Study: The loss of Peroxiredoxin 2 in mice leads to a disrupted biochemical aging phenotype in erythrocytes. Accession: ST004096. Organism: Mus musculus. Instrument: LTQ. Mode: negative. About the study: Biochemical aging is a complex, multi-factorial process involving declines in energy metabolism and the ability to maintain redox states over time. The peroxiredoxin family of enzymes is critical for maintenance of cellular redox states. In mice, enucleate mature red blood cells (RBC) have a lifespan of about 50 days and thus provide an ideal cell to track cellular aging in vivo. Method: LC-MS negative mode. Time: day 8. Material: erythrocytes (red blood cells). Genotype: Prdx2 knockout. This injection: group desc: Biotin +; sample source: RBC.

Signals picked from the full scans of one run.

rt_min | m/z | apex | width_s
6.12 | 302.3 | 3.5e3 | 5
6.12 | 376.3 | 3.4e3 | 11
6.12 | 361.4 | 2.8e3 | 13
6.12 | 424.4 | 2.6e3 | 8
6.12 | 583.4 | 2.4e3 | 4
6.13 | 169.2 | 9.3e3 | 12
6.13 | 138.2 | 7.9e3 | 22
6.13 | 177.1 | 7.1e3 | 8
6.13 | 802.5 | 6.7e3 | 12
6.13 | 722.5 | 6.5e3 | 5
6.13 | 681.0 | 6.4e3 | 3
6.13 | 855.9 | 6.3e3 | 4
6.13 | 142.2 | 6.3e3 | 5
6.13 | 400.0 | 6.1e3 | 6
6.13 | 606.6 | 5.1e3 | 7
6.13 | 443.2 | 5.1e3 | 8
6.13 | 203.1 | 4.8e3 | 14
6.13 | 692.1 | 4.2e3 | 11
6.13 | 474.3 | 3.6e3 | 3
6.13 | 641.7 | 2.7e3 | 4
6.13 | 610.5 | 6.9e3 | 6
6.13 | 885.2 | 6.8e3 | 4
6.13 | 681.8 | 5.3e3 | 9
6.13 | 788.5 | 5.2e3 | 2
6.13 | 751.5 | 5.0e3 | 6
6.13 | 594.7 | 4.8e3 | 14
6.13 | 352.4 | 4.2e3 | 8
6.13 | 627.2 | 4.0e3 | 8
6.13 | 871.3 | 3.6e3 | 5
6.13 | 677.6 | 3.3e3 | 3
6.14 | 329.0 | 1.2e4 | 3
6.14 | 162.2 | 9.0e3 | 44
6.14 | 637.6 | 6.0e3 | 3
6.14 | 154.2 | 5.7e3 | 11
6.14 | 776.6 | 5.3e3 | 9
6.14 | 618.5 | 4.7e3 | 3
6.14 | 673.9 | 4.4e3 | 4
6.14 | 684.5 | 4.2e3 | 9
6.14 | 276.1 | 3.9e3 | 6
6.14 | 508.9 | 3.5e3 | 3
